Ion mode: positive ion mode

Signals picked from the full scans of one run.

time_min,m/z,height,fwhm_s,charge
15.22,602.577,1.9e1,4,-
15.22,124.965,1.4e1,17,-
15.22,341.894,1.0e1,4,-
15.23,610.629,2.0e1,4,-
15.23,551.532,1.4e1,7,-
15.23,928.228,1.2e1,6,-
15.23,242.887,1.2e1,5,-
15.23,657.614,9.1e0,3,-
15.24,576.551,2.1e1,3,-
15.24,610.617,2.1e1,6,-
15.24,620.611,1.9e1,3,-
15.24,604.575,1.8e1,4,-
15.24,660.641,1.7e1,4,-
15.24,451.783,1.1e1,4,-
15.24,511.504,8.1e0,4,-
15.25,572.507,1.4e1,5,-
15.25,586.533,1.2e1,3,-
15.25,354.938,1.1e1,7,-
15.25,338.347,2.6e1,9,-
15.25,618.594,2.2e1,5,-
15.25,112.970,1.7e1,4,-
15.25,102.132,1.6e1,3,-
15.25,570.582,9.9e0,6,-
15.26,580.564,2.7e1,3,-
15.26,256.914,2.5e1,7,-
15.26,510.497,2.1e1,9,-
15.26,101.969,1.0e1,10,-
15.27,158.963,2.6e1,6,-
15.27,507.269,2.4e1,13,-
15.27,163.994,1.7e1,12,-
15.27,532.477,1.5e1,5,-
15.27,136.019,1.1e1,6,-
15.27,575.536,9.1e0,3,-
15.28,102.127,1.8e1,12,-
15.28,224.989,1.6e1,3,-
15.28,300.897,1.3e1,4,-
15.29,594.278,2.9e1,5,-
15.29,528.538,9.1e0,3,-
15.30,550.526,3.1e1,4,-
15.30,552.551,3.1e1,6,-
15.30,482.455,2.1e1,4,-
15.30,341.907,1.8e1,6,-
15.30,558.493,1.5e1,2,-
15.30,185.992,1.3e1,6,-
15.31,564.553,3.1e1,12,-
15.31,313.281,3.0e1,3,-
15.31,534.504,2.6e1,3,-
15.31,672.633,9.1e0,5,-
15.31,660.626,1.7e1,3,-
15.31,172.985,9.1e0,5,-
15.31,614.615,7.1e0,5,-
15.32,163.991,1.9e1,4,-
15.32,137.965,1.8e1,16,-
15.32,110.520,1.7e1,15,-
15.32,109.519,1.5e1,21,-
15.32,302.904,1.4e1,7,-
15.32,111.776,1.2e1,4,-
15.33,142.993,3.5e1,5,-
15.33,636.643,2.2e1,8,-
15.33,510.497,2.1e1,9,-
15.33,103.956,2.1e1,9,-
15.33,496.481,1.9e1,4,-
15.33,282.910,1.6e1,8,-
15.33,662.641,1.4e1,5,-
15.33,505.260,1.0e1,5,-
15.34,512.523,2.6e1,6,-
15.34,506.463,1.8e1,13,-
15.34,484.485,1.5e1,5,-
15.34,616.588,1.5e1,6,-
15.34,579.560,1.0e1,4,-
15.35,611.643,1.2e1,4,-
15.35,180.969,1.0e1,3,-
15.35,511.516,9.1e0,5,-
15.35,105.955,9.1e0,6,-
15.36,453.781,3.7e1,4,-
15.36,590.551,1.7e1,7,-
15.36,622.635,1.7e1,5,-
15.36,570.480,1.3e1,5,-
15.36,207.017,8.1e0,5,-
15.37,574.522,2.1e1,7,-
15.37,715.195,2.1e1,9,-
15.37,111.886,9.1e0,7,-
15.37,217.100,9.0e0,4,-
15.38,620.616,3.3e1,9,-
15.38,522.499,2.5e1,5,-
15.38,610.631,1.7e1,5,-
15.38,650.675,1.5e1,6,-
15.38,102.511,1.3e1,4,-
15.38,240.890,1.1e1,8,-
15.38,299.901,1.1e1,4,-
15.39,224.983,1.5e1,5,-
15.39,128.955,1.0e1,6,-
15.40,578.558,2.7e1,9,-
15.40,618.599,2.3e1,6,-
15.40,928.257,1.0e1,5,-
15.41,138.975,3.4e1,6,-
15.41,608.617,2.2e1,5,-
15.41,508.483,2.1e1,5,-
15.41,539.528,1.4e1,4,-
15.41,526.430,1.0e1,5,-
